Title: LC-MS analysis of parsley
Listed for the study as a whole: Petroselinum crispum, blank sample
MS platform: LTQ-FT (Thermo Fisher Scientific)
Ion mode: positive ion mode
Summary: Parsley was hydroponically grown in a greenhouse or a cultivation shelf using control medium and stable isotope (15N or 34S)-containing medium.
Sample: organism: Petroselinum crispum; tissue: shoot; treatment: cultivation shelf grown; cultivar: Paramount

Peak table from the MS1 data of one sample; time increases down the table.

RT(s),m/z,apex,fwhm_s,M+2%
3621,801.2607,6.4e4,17,14
3623,629.2605,5.3e4,18,-
3654,1037.3494,4.8e4,15,18
3661,935.3540,9.8e4,19,16
3682,811.3955,3.8e4,13,14
3684,793.3846,6.4e4,15,13
3701,935.3543,3.7e4,20,16
3752,1148.3912,9.8e4,153,-
3752,1148.1408,7.5e4,122,-
3755,1148.8925,6.5e4,136,-
3760,1112.6229,1.4e5,87,-
3760,1111.6207,7.3e4,103,-
3760,889.8969,4.0e4,27,-
3765,1113.1245,4.8e4,70,-
3767,614.3022,3.8e4,22,-
3783,1034.5106,4.6e4,25,13
3810,1326.7135,6.8e4,76,-
3813,1327.3804,4.2e4,62,-
3822,1327.0469,6.0e4,64,-
3822,1326.0468,5.2e4,62,-
3825,995.0369,3.9e4,42,-
3834,316.2845,1.0e5,14,-
3839,1004.5001,5.3e4,33,-
3906,666.3692,1.4e5,17,7
3906,631.3320,5.8e4,17,6
3906,671.3248,3.8e4,17,-
3908,811.2444,7.9e4,17,13
3916,536.2675,9.0e4,26,-
3918,643.2759,1.4e5,17,6
3918,659.2709,8.4e4,19,8
3918,1002.4838,5.0e4,26,16
3920,777.2597,1.2e5,20,10
3941,343.2953,5.2e4,15,-
3974,1016.4996,5.7e4,30,17
3982,187.0384,3.8e4,10,-
3992,552.8999,4.1e4,13,-
3995,187.0388,1.1e5,26,-
3995,228.0647,4.5e4,34,-
3997,614.3372,3.8e4,22,-
3999,187.0383,8.8e4,20,-
3999,228.0655,6.9e4,26,-
4006,614.3185,4.5e4,11,-
4006,552.8866,4.0e4,13,-
4006,691.1082,3.6e4,40,-
4008,614.3291,4.3e4,30,-
4012,318.3001,1.3e5,12,-
4049,217.0491,4.3e4,11,-
4053,614.3273,4.1e4,33,-
4059,1017.5844,3.7e4,107,-
4064,217.0488,1.1e5,29,-
4064,1356.4435,3.7e4,112,-
4066,552.8977,3.7e4,18,-
4069,1356.1094,3.8e4,104,-
4071,614.3423,4.1e4,10,-
4089,1209.6479,7.3e4,77,-
4094,1209.8984,9.4e4,82,-
4106,1210.6506,5.5e4,77,-
4108,1210.3998,8.2e4,84,-
4110,583.2549,9.7e4,16,7
4128,651.3584,3.7e4,18,-
4153,614.3007,4.0e4,28,-
4155,614.3101,4.0e4,19,-
4160,1341.3851,4.2e4,34,24
4163,1001.7858,8.0e4,26,-
4163,1015.2662,5.1e4,26,-
4163,1341.0477,4.2e4,24,27
4163,1011.2723,4.0e4,24,-
4163,552.8894,3.8e4,19,-
4165,1337.0483,8.0e4,34,-
4165,1001.5348,4.5e4,17,-
4168,1002.0363,1.1e5,26,-
4168,614.2893,4.3e4,14,-
4168,691.0803,3.7e4,36,-
4189,634.3154,5.7e4,17,-
4245,1105.7955,3.7e4,25,-
4248,1092.3157,1.2e5,24,-
4248,1092.8174,6.9e4,24,-
4248,614.3084,3.6e4,9,-
4250,1092.0660,1.2e5,22,-
4252,1091.8141,4.4e4,22,-
4252,1455.4173,3.8e4,24,-
4263,691.1047,4.3e4,14,-
4269,614.3178,5.2e4,14,-
4270,614.3297,6.0e4,29,-
4270,691.1184,5.3e4,9,-
4272,258.0396,1.2e5,23,-
4276,614.3406,6.4e4,12,-
4276,218.0523,5.4e4,12,-
4276,258.0382,5.0e4,17,-
4278,258.0754,7.0e4,25,-
4282,202.0255,8.6e4,30,-
4282,614.3721,3.6e4,19,-
4284,552.9165,7.9e4,19,-
4284,467.0701,5.7e4,19,-
4284,502.6530,5.5e4,19,-
4284,614.3605,4.8e4,10,-
4284,847.0691,4.5e4,45,-
4284,372.5431,3.8e4,16,-
4284,368.6096,3.8e4,36,-
4284,691.1522,3.6e4,17,-
